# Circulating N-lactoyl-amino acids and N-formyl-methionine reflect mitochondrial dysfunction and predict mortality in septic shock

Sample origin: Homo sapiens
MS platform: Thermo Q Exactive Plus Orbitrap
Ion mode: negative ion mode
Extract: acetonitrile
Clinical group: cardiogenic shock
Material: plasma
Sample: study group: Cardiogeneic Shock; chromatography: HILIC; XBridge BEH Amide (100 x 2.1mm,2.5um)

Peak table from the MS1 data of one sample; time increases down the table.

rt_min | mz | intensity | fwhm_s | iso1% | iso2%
2.19 | 598.252 | 1.8e5 | 13 | 28 | 88
2.19 | 161.009 | 1.4e5 | 14 | - | -
2.19 | 602.287 | 7.6e4 | 13 | - | -
2.19 | 564.350 | 6.9e4 | 23 | - | -
2.19 | 371.609 | 6.5e4 | 10 | - | -
2.19 | 602.262 | 6.5e4 | 14 | - | -
2.19 | 241.767 | 5.7e4 | 12 | - | -
2.19 | 379.601 | 5.5e4 | 10 | - | -
2.19 | 566.347 | 4.6e4 | 29 | - | -
2.19 | 557.252 | 4.3e4 | 13 | - | -
2.19 | 159.041 | 4.0e4 | 11 | - | -
2.19 | 152.049 | 3.8e4 | 11 | - | -
2.19 | 397.223 | 3.7e4 | 24 | - | -
2.21 | 230.977 | 6.3e5 | 11 | 8 | 106
2.21 | 194.057 | 1.3e5 | 14 | - | -
2.21 | 80.914 | 1.1e5 | 11 | - | -
2.21 | 626.346 | 1.1e5 | 28 | - | -
2.21 | 584.384 | 9.9e4 | 28 | - | -
2.21 | 604.363 | 9.0e4 | 29 | 44 | -
2.21 | 93.035 | 8.8e4 | 25 | - | -
2.21 | 579.250 | 4.3e4 | 55 | - | -
2.21 | 151.045 | 3.8e4 | 8 | - | -
2.21 | 624.249 | 3.5e4 | 11 | - | -
2.21 | 604.327 | 3.5e4 | 10 | - | -
2.23 | 117.019 | 2.6e5 | 14 | - | -
2.23 | 257.078 | 4.5e4 | 13 | - | -
2.23 | 586.335 | 4.0e4 | 24 | - | -
2.25 | 565.363 | 2.6e5 | 29 | - | -
2.25 | 568.362 | 1.4e5 | 25 | - | -
2.25 | 91.056 | 1.2e5 | 17 | - | -
2.25 | 584.357 | 1.1e5 | 29 | 31 | -
2.25 | 125.044 | 4.9e4 | 18 | - | -
2.25 | 554.391 | 4.7e4 | 25 | - | -
2.25 | 536.286 | 4.1e4 | 25 | - | -
2.25 | 244.968 | 3.9e4 | 5 | - | -
2.25 | 287.104 | 3.5e4 | 8 | - | -
2.25 | 399.066 | 3.2e4 | 6 | - | -
2.25 | 141.031 | 3.0e4 | 18 | - | -
2.25 | 106.047 | 3.0e4 | 12 | - | -
2.25 | 163.897 | 2.8e4 | 6 | - | -
2.27 | 111.020 | 2.6e5 | 13 | - | -
2.27 | 135.045 | 2.2e5 | 18 | - | -
2.27 | 197.057 | 1.9e5 | 12 | - | -
2.27 | 449.255 | 1.7e5 | 30 | 28 | -
2.27 | 106.044 | 1.3e5 | 16 | - | -
2.27 | 140.986 | 1.2e5 | 16 | - | -
2.27 | 113.036 | 1.2e5 | 14 | - | -
2.27 | 105.038 | 8.2e4 | 19 | - | -
2.27 | 318.017 | 5.4e4 | 5 | - | -
2.27 | 316.019 | 4.6e4 | 5 | - | -
2.27 | 279.035 | 4.3e4 | 5 | - | -
2.27 | 246.966 | 3.8e4 | 5 | - | -
2.27 | 508.339 | 3.6e4 | 28 | - | -
2.27 | 253.083 | 3.5e4 | 7 | - | -
2.27 | 183.139 | 3.5e4 | 34 | - | -
2.27 | 179.046 | 3.5e4 | 11 | - | -
2.27 | 118.005 | 3.1e4 | 48 | - | -
2.27 | 435.252 | 2.9e4 | 14 | - | -
2.29 | 561.331 | 4.9e5 | 26 | 35 | -
2.29 | 134.895 | 4.4e5 | 7 | - | -
2.29 | 136.892 | 1.4e5 | 7 | - | -
2.29 | 187.028 | 6.7e4 | 11 | - | -
2.29 | 321.002 | 5.8e4 | 6 | - | -
2.29 | 319.005 | 5.7e4 | 8 | - | -
2.29 | 564.331 | 5.2e4 | 23 | - | -
2.29 | 115.015 | 3.9e4 | 17 | - | -
2.29 | 436.284 | 3.6e4 | 29 | - | -
2.29 | 433.236 | 3.5e4 | 28 | - | -
2.31 | 475.328 | 1.3e5 | 10 | 24 | -
2.31 | 194.997 | 9.2e4 | 14 | - | -
2.31 | 175.059 | 9.1e4 | 20 | - | -
2.31 | 504.309 | 7.8e4 | 20 | 30 | -
2.31 | 541.335 | 6.0e4 | 23 | - | -
2.31 | 135.895 | 4.9e4 | 7 | - | -
2.31 | 656.274 | 4.2e4 | 43 | - | -
2.31 | 295.807 | 3.5e4 | 49 | - | -
2.33 | 167.083 | 8.4e5 | 16 | 8 | -
2.33 | 124.040 | 7.4e5 | 17 | - | -
2.33 | 178.815 | 3.6e4 | 7 | - | -
2.33 | 183.027 | 3.0e4 | 12 | - | -
2.35 | 198.114 | 1.6e5 | 28 | 14 | 11
2.35 | 580.326 | 1.5e5 | 33 | - | -
2.35 | 409.236 | 8.5e4 | 16 | - | -
2.35 | 140.072 | 7.4e4 | 15 | - | -
2.35 | 596.358 | 3.6e4 | 12 | - | -
2.35 | 535.315 | 3.5e4 | 29 | - | -
2.35 | 526.294 | 3.3e4 | 19 | - | -
2.37 | 174.056 | 8.1e5 | 20 | - | -
2.37 | 500.279 | 7.9e5 | 19 | 28 | -
2.37 | 556.326 | 4.7e5 | 21 | - | -
2.37 | 524.278 | 4.5e5 | 18 | 29 | -
2.37 | 480.310 | 4.0e5 | 25 | 26 | -
2.37 | 478.295 | 4.0e5 | 23 | 28 | -
2.37 | 357.207 | 3.7e5 | 21 | 26 | -
2.37 | 477.282 | 2.6e5 | 26 | - | -
2.37 | 552.331 | 2.2e5 | 25 | 28 | -
2.37 | 199.109 | 2.0e5 | 11 | 9 | -
2.37 | 540.331 | 2.0e5 | 25 | - | -
2.37 | 530.302 | 1.3e5 | 15 | 34 | 31
2.37 | 223.134 | 7.5e4 | 19 | - | -
2.37 | 275.056 | 7.1e4 | 11 | - | -
2.37 | 239.079 | 6.2e4 | 11 | - | -
2.37 | 636.350 | 6.0e4 | 12 | - | -
2.37 | 259.130 | 5.4e4 | 11 | - | -
2.37 | 241.108 | 5.3e4 | 21 | - | -
2.37 | 576.331 | 5.2e4 | 27 | - | -
2.37 | 139.051 | 4.6e4 | 16 | - | -
2.37 | 502.295 | 4.6e4 | 21 | 51 | -
2.37 | 241.075 | 4.3e4 | 9 | - | -
2.37 | 235.086 | 3.9e4 | 12 | - | -
2.37 | 243.018 | 3.8e4 | 16 | - | -
2.37 | 237.124 | 3.4e4 | 12 | - | -
2.37 | 393.184 | 3.2e4 | 9 | - | -
2.37 | 162.056 | 3.1e4 | 15 | - | -
2.37 | 111.045 | 3.1e4 | 15 | - | -
2.39 | 526.315 | 9.6e4 | 27 | - | -
2.39 | 228.160 | 6.2e4 | 18 | - | -
2.39 | 181.054 | 5.9e4 | 11 | - | -
2.39 | 120.057 | 3.8e4 | 51 | - | -
2.39 | 431.218 | 3.4e4 | 10 | - | -
2.39 | 491.240 | 3.1e4 | 12 | - | -
2.41 | 113.024 | 7.0e5 | 9 | - | -
2.41 | 130.066 | 5.2e5 | 18 | - | -
2.41 | 540.366 | 5.2e4 | 24 | - | -
2.43 | 194.046 | 9.2e4 | 18 | - | -
2.43 | 146.966 | 3.6e4 | 5 | - | -
2.43 | 143.021 | 3.1e4 | 44 | - | -
2.43 | 226.049 | 3.0e4 | 7 | - | -
2.45 | 578.246 | 1.6e5 | 36 | - | -
2.45 | 260.064 | 3.4e4 | 7 | - | -
2.45 | 116.972 | 3.1e4 | 6 | - | -
2.47 | 169.123 | 2.0e5 | 26 | - | -
2.47 | 498.263 | 4.8e4 | 17 | - | -
2.47 | 511.304 | 3.7e4 | 5 | - | -
2.47 | 371.105 | 3.4e4 | 10 | - | -
2.49 | 172.958 | 6.3e5 | 5 | - | -
2.49 | 263.044 | 3.1e5 | 9 | 8 | 35
2.49 | 96.970 | 2.8e5 | 8 | - | -
2.49 | 205.070 | 1.2e5 | 24 | - | -
2.49 | 534.251 | 6.1e4 | 10 | - | -
2.49 | 158.993 | 5.8e4 | 17 | - | -
2.49 | 143.916 | 5.1e4 | 11 | - | -
2.49 | 142.996 | 4.5e4 | 20 | - | -
2.49 | 297.171 | 4.1e4 | 35 | - | -
2.51 | 185.013 | 4.4e4 | 12 | - | -
2.51 | 196.038 | 3.5e4 | 6 | - | -
2.51 | 256.059 | 3.2e4 | 14 | - | -
2.53 | 113.024 | 8.1e5 | 12 | 7 | -
2.53 | 452.279 | 4.8e5 | 22 | 23 | -
2.53 | 236.093 | 4.7e5 | 19 | 13 | -
2.53 | 145.051 | 4.4e5 | 11 | 9 | -
2.53 | 512.269 | 3.4e5 | 10 | 40 | -
2.53 | 111.020 | 3.3e5 | 11 | - | -
2.53 | 273.044 | 2.2e5 | 7 | - | -
2.53 | 134.973 | 1.4e5 | 11 | - | -
2.53 | 145.014 | 1.3e5 | 25 | - | -
2.53 | 256.629 | 1.3e5 | 6 | - | -
2.53 | 195.066 | 1.1e5 | 23 | - | -
2.53 | 199.098 | 1.0e5 | 15 | - | -
2.53 | 319.140 | 9.8e4 | 26 | - | -
2.53 | 175.985 | 8.6e4 | 10 | - | -
2.53 | 173.045 | 7.3e4 | 16 | - | -
2.53 | 144.067 | 6.8e4 | 15 | - | -
2.53 | 182.989 | 5.9e4 | 19 | - | -
2.53 | 198.992 | 4.9e4 | 10 | - | -
2.53 | 341.124 | 4.5e4 | 21 | - | -
2.53 | 269.140 | 4.5e4 | 10 | - | -
2.53 | 258.044 | 4.3e4 | 10 | - | -
2.53 | 510.253 | 4.2e4 | 7 | - | -
2.53 | 186.114 | 3.9e4 | 10 | - | -
2.53 | 112.015 | 3.8e4 | 21 | - | -
2.53 | 337.119 | 3.7e4 | 18 | - | -
2.53 | 135.097 | 3.7e4 | 14 | - | -
2.53 | 230.103 | 3.6e4 | 17 | - | -
2.53 | 153.019 | 3.6e4 | 11 | - | -
2.53 | 343.140 | 3.5e4 | 27 | - | -
2.53 | 195.139 | 3.5e4 | 27 | - | -
2.53 | 343.213 | 3.5e4 | 24 | - | -
2.53 | 140.010 | 3.4e4 | 12 | - | -
2.53 | 241.217 | 3.2e4 | 57 | - | -
2.53 | 108.022 | 3.2e4 | 16 | - | -
2.53 | 307.191 | 2.8e4 | 10 | - | -
2.55 | 295.112 | 4.3e5 | 10 | 30 | -
2.55 | 209.046 | 4.3e5 | 14 | - | -
2.55 | 328.162 | 4.2e5 | 7 | 30 | -
2.55 | 213.086 | 3.1e5 | 7 | 23 | -
2.55 | 176.984 | 2.7e5 | 11 | - | -
2.55 | 227.067 | 2.7e5 | 10 | - | -
2.55 | 172.098 | 2.2e5 | 12 | - | -
2.55 | 192.067 | 2.2e5 | 15 | - | -
2.55 | 174.955 | 1.8e5 | 9 | - | -
2.55 | 147.030 | 1.6e5 | 17 | - | -
2.55 | 287.612 | 1.6e5 | 9 | 31 | -
2.55 | 88.004 | 1.6e5 | 11 | - | -
2.55 | 254.961 | 1.2e5 | 9 | - | -
2.55 | 106.059 | 1.1e5 | 12 | - | -
2.55 | 255.125 | 1.1e5 | 9 | - | -
2.55 | 246.981 | 1.0e5 | 9 | - | -
2.55 | 175.098 | 8.6e4 | 22 | - | -
2.55 | 469.227 | 8.6e4 | 9 | - | -
2.55 | 309.207 | 8.4e4 | 25 | - | -
2.55 | 169.087 | 8.4e4 | 12 | - | -
2.55 | 287.089 | 8.0e4 | 11 | - | -
2.55 | 97.030 | 7.7e4 | 23 | - | -
2.55 | 195.114 | 7.7e4 | 12 | - | -
2.55 | 227.093 | 7.4e4 | 12 | - | -
2.55 | 277.156 | 7.0e4 | 22 | - | -
2.55 | 181.087 | 7.0e4 | 12 | - | -
2.55 | 187.098 | 6.8e4 | 33 | - | -
2.55 | 199.007 | 6.6e4 | 17 | - | -
2.55 | 474.262 | 6.5e4 | 12 | - | -
2.55 | 167.035 | 6.0e4 | 25 | - | -
2.55 | 184.000 | 5.8e4 | 10 | - | -
2.55 | 223.020 | 5.8e4 | 10 | - | -
2.55 | 497.276 | 5.6e4 | 19 | - | -
2.55 | 85.066 | 5.6e4 | 21 | - | -
2.55 | 187.061 | 5.3e4 | 16 | - | -
2.55 | 262.621 | 5.1e4 | 7 | 66 | -
2.55 | 116.035 | 4.7e4 | 46 | - | -
2.55 | 161.082 | 4.5e4 | 21 | - | -
2.55 | 143.083 | 4.2e4 | 6 | - | -
2.55 | 77.970 | 4.1e4 | 7 | - | -
2.55 | 229.145 | 4.0e4 | 27 | - | -
2.55 | 159.009 | 3.7e4 | 10 | - | -
2.55 | 122.036 | 3.6e4 | 15 | - | -
2.55 | 313.079 | 3.5e4 | 38 | - | -
2.55 | 421.206 | 3.4e4 | 10 | - | -
2.55 | 123.045 | 3.3e4 | 30 | - | -
2.55 | 168.067 | 3.3e4 | 15 | - | -
2.55 | 245.103 | 3.1e4 | 9 | - | -
2.55 | 127.015 | 3.0e4 | 68 | - | -
2.55 | 243.124 | 2.9e4 | 12 | - | -
2.55 | 83.014 | 2.8e4 | 19 | - | -
2.55 | 139.040 | 2.8e4 | 34 | - | -
2.57 | 289.617 | 6.1e5 | 9 | 37 | -
2.57 | 76.970 | 5.4e5 | 10 | - | -
2.57 | 196.994 | 4.5e5 | 10 | - | -
2.57 | 553.248 | 3.7e5 | 20 | 32 | -
2.57 | 349.167 | 3.4e5 | 12 | 52 | -
2.57 | 103.015 | 3.4e5 | 7 | - | -
2.57 | 154.947 | 3.3e5 | 10 | - | -
2.57 | 99.007 | 3.1e5 | 14 | - | -
2.57 | 206.082 | 2.9e5 | 14 | 14 | -
2.57 | 173.957 | 2.5e5 | 10 | - | -
2.57 | 95.980 | 2.2e5 | 10 | - | -
2.57 | 499.292 | 2.0e5 | 15 | - | -
2.57 | 293.176 | 2.0e5 | 22 | 19 | -
2.57 | 470.289 | 1.9e5 | 17 | 31 | -
2.57 | 232.980 | 1.8e5 | 9 | - | -
2.57 | 117.929 | 1.7e5 | 19 | - | -
2.57 | 181.010 | 1.7e5 | 11 | - | -
2.57 | 204.971 | 1.7e5 | 10 | - | -
2.57 | 96.978 | 1.6e5 | 10 | - | -
2.57 | 283.192 | 1.3e5 | 15 | - | -
2.57 | 389.091 | 1.1e5 | 12 | - | -
2.57 | 202.055 | 1.1e5 | 12 | - | -
2.57 | 143.071 | 1.0e5 | 23 | - | -
2.57 | 232.925 | 1.0e5 | 7 | - | -
2.57 | 166.984 | 1.0e5 | 16 | - | -
2.57 | 139.007 | 9.4e4 | 14 | - | -
2.57 | 197.093 | 9.2e4 | 12 | - | -
2.57 | 198.966 | 8.2e4 | 10 | - | -
2.57 | 200.986 | 7.7e4 | 12 | - | -
2.57 | 265.144 | 7.6e4 | 11 | - | -
2.57 | 156.001 | 7.6e4 | 19 | - | -
2.57 | 186.077 | 7.4e4 | 12 | - | -
2.57 | 120.017 | 6.8e4 | 10 | - | -
2.57 | 164.978 | 6.6e4 | 12 | - | -
2.57 | 188.939 | 6.2e4 | 19 | - | -
2.57 | 521.275 | 6.1e4 | 22 | - | -
2.57 | 141.056 | 5.9e4 | 16 | - | -
2.57 | 180.067 | 5.7e4 | 10 | - | -
2.57 | 319.191 | 5.2e4 | 12 | - | -
2.57 | 270.943 | 5.2e4 | 17 | - | -
2.57 | 775.679 | 5.0e4 | 11 | - | -
2.57 | 128.010 | 4.8e4 | 15 | - | -
2.57 | 187.055 | 4.8e4 | 15 | - | -
2.57 | 112.999 | 4.8e4 | 14 | - | -
2.57 | 275.104 | 4.8e4 | 20 | - | -
2.57 | 552.293 | 4.8e4 | 14 | - | -
2.57 | 241.120 | 4.8e4 | 12 | - | -
2.57 | 315.136 | 4.6e4 | 11 | - | -
2.57 | 204.913 | 4.3e4 | 14 | - | -
2.57 | 197.994 | 4.3e4 | 7 | - | -
2.57 | 242.104 | 4.1e4 | 21 | - | -
2.57 | 185.046 | 4.1e4 | 16 | - | -
2.57 | 357.183 | 4.0e4 | 5 | - | -
2.57 | 179.071 | 3.8e4 | 12 | - | -
2.57 | 155.947 | 3.7e4 | 7 | - | -
2.57 | 180.952 | 3.6e4 | 9 | - | -
2.57 | 196.025 | 3.5e4 | 11 | - | -
2.57 | 286.974 | 3.5e4 | 16 | - | -
2.57 | 126.020 | 3.5e4 | 27 | - | -
2.57 | 152.072 | 3.2e4 | 6 | - | -
2.57 | 137.987 | 3.2e4 | 17 | - | -
2.57 | 79.957 | 3.2e4 | 9 | - | -
2.57 | 598.373 | 2.9e4 | 22 | - | -
2.60 | 170.082 | 5.8e5 | 14 | 11 | -
2.60 | 202.109 | 3.0e5 | 12 | 10 | -
2.60 | 253.108 | 2.0e5 | 11 | - | -
2.60 | 87.006 | 1.9e5 | 7 | - | -
2.60 | 530.310 | 1.8e5 | 19 | 31 | -
2.60 | 446.291 | 1.7e5 | 12 | 34 | -
2.60 | 100.988 | 1.7e5 | 16 | - | -
2.60 | 189.113 | 1.6e5 | 11 | - | -
2.60 | 265.108 | 1.5e5 | 10 | - | -
2.60 | 285.207 | 1.3e5 | 16 | - | -
2.60 | 157.051 | 1.3e5 | 15 | - | -
2.60 | 90.016 | 1.1e5 | 12 | - | -
2.60 | 143.035 | 1.1e5 | 21 | - | -
2.60 | 158.950 | 9.6e4 | 11 | - | -
2.60 | 166.051 | 9.5e4 | 17 | - | -
2.60 | 138.020 | 8.1e4 | 12 | - | -
2.60 | 115.945 | 7.9e4 | 10 | - | -
2.60 | 471.242 | 7.2e4 | 10 | - | -
2.60 | 180.034 | 6.9e4 | 14 | - | -
2.60 | 230.049 | 6.8e4 | 12 | - | -
2.60 | 185.082 | 6.4e4 | 14 | - | -
2.60 | 156.955 | 6.2e4 | 10 | - | -
2.60 | 220.945 | 6.2e4 | 10 | - | -
2.60 | 433.281 | 5.9e4 | 11 | - | -
2.60 | 194.940 | 5.8e4 | 6 | - | -
2.60 | 158.046 | 5.7e4 | 14 | - | -
2.60 | 503.323 | 5.6e4 | 23 | - | -
2.60 | 172.062 | 5.3e4 | 14 | - | -
2.60 | 317.124 | 4.6e4 | 20 | - | -
2.60 | 113.061 | 4.2e4 | 22 | - | -
2.60 | 107.025 | 4.0e4 | 38 | - | -
2.60 | 475.162 | 3.8e4 | 9 | - | -
2.60 | 135.012 | 3.6e4 | 6 | - | -
2.60 | 96.985 | 3.5e4 | 5 | - | -
2.60 | 255.114 | 3.3e4 | 7 | - | -
2.60 | 536.266 | 3.3e4 | 19 | - | -
2.60 | 121.033 | 3.1e4 | 12 | - | -
2.60 | 228.932 | 3.0e4 | 9 | - | -
2.62 | 149.028 | 8.2e5 | 12 | 8 | 5
2.62 | 331.176 | 4.5e5 | 14 | 17 | -
2.62 | 131.035 | 2.5e5 | 19 | - | -
2.62 | 173.082 | 1.8e5 | 12 | - | -
2.62 | 136.052 | 1.4e5 | 17 | - | -
2.62 | 171.066 | 9.6e4 | 17 | - | -
2.62 | 201.077 | 7.0e4 | 20 | - | -
2.62 | 183.061 | 6.6e4 | 17 | - | -
2.62 | 216.034 | 6.1e4 | 12 | - | -
2.62 | 135.030 | 4.5e4 | 33 | - | -
2.62 | 210.049 | 4.3e4 | 12 | - | -
2.62 | 119.046 | 3.9e4 | 7 | - | -
2.62 | 99.926 | 3.8e4 | 24 | - | -
2.64 | 197.068 | 6.2e5 | 14 | 8 | -
2.64 | 92.023 | 2.4e5 | 10 | - | -
2.64 | 214.145 | 1.8e5 | 15 | - | -
2.64 | 600.229 | 1.5e5 | 15 | 33 | -
2.64 | 112.004 | 1.4e5 | 11 | - | -
2.64 | 201.113 | 9.7e4 | 15 | - | -
2.64 | 159.066 | 7.8e4 | 16 | - | -
2.64 | 100.986 | 7.7e4 | 24 | - | -
2.64 | 102.020 | 6.7e4 | 17 | - | -
2.64 | 203.129 | 6.5e4 | 27 | - | -
2.64 | 122.976 | 6.3e4 | 31 | - | -
2.64 | 500.295 | 6.2e4 | 14 | - | -
2.64 | 245.093 | 6.0e4 | 12 | - | -
2.64 | 89.043 | 6.0e4 | 17 | - | -
2.64 | 565.248 | 5.3e4 | 16 | - | -
2.64 | 161.056 | 5.0e4 | 15 | - | -
2.64 | 117.050 | 4.7e4 | 9 | - | -
2.64 | 571.345 | 4.5e4 | 28 | - | -
2.64 | 513.779 | 4.1e4 | 9 | - | -
2.64 | 162.960 | 4.1e4 | 10 | - | -
2.64 | 516.279 | 4.0e4 | 15 | - | -
2.64 | 297.207 | 3.3e4 | 12 | - | -
2.64 | 155.108 | 3.3e4 | 17 | - | -
2.64 | 425.231 | 3.3e4 | 19 | - | -
2.64 | 237.062 | 3.2e4 | 14 | - | -
2.64 | 186.934 | 3.1e4 | 6 | - | -
2.64 | 616.203 | 2.9e4 | 10 | - | -
2.66 | 226.062 | 1.4e5 | 14 | - | -
2.66 | 164.002 | 7.9e4 | 22 | - | -
2.66 | 261.088 | 6.4e4 | 11 | - | -
2.66 | 154.062 | 6.1e4 | 17 | - | -
2.66 | 290.104 | 5.1e4 | 15 | - | -
2.66 | 385.114 | 4.9e4 | 12 | - | -
2.66 | 206.968 | 3.9e4 | 11 | - | -
2.66 | 114.056 | 3.7e4 | 27 | - | -
2.66 | 204.979 | 3.5e4 | 27 | - | -
2.68 | 118.041 | 2.9e5 | 17 | - | -
2.68 | 197.032 | 2.3e5 | 14 | - | -
2.68 | 137.036 | 1.9e5 | 11 | - | -
2.68 | 190.994 | 1.2e5 | 31 | - | -
2.68 | 219.124 | 1.2e5 | 15 | - | -
2.68 | 86.981 | 9.1e4 | 12 | - | -
2.68 | 87.000 | 7.1e4 | 7 | - | -
2.68 | 105.019 | 6.9e4 | 15 | - | -
2.68 | 537.251 | 6.3e4 | 40 | - | -
2.68 | 90.024 | 4.6e4 | 16 | - | -
2.68 | 271.077 | 4.5e4 | 14 | - | -
2.68 | 210.932 | 4.1e4 | 10 | - | -
2.68 | 90.028 | 3.3e4 | 12 | - | -
2.68 | 274.976 | 3.2e4 | 6 | - | -
2.68 | 553.326 | 3.0e4 | 16 | - | -
2.68 | 268.067 | 2.9e4 | 16 | - | -
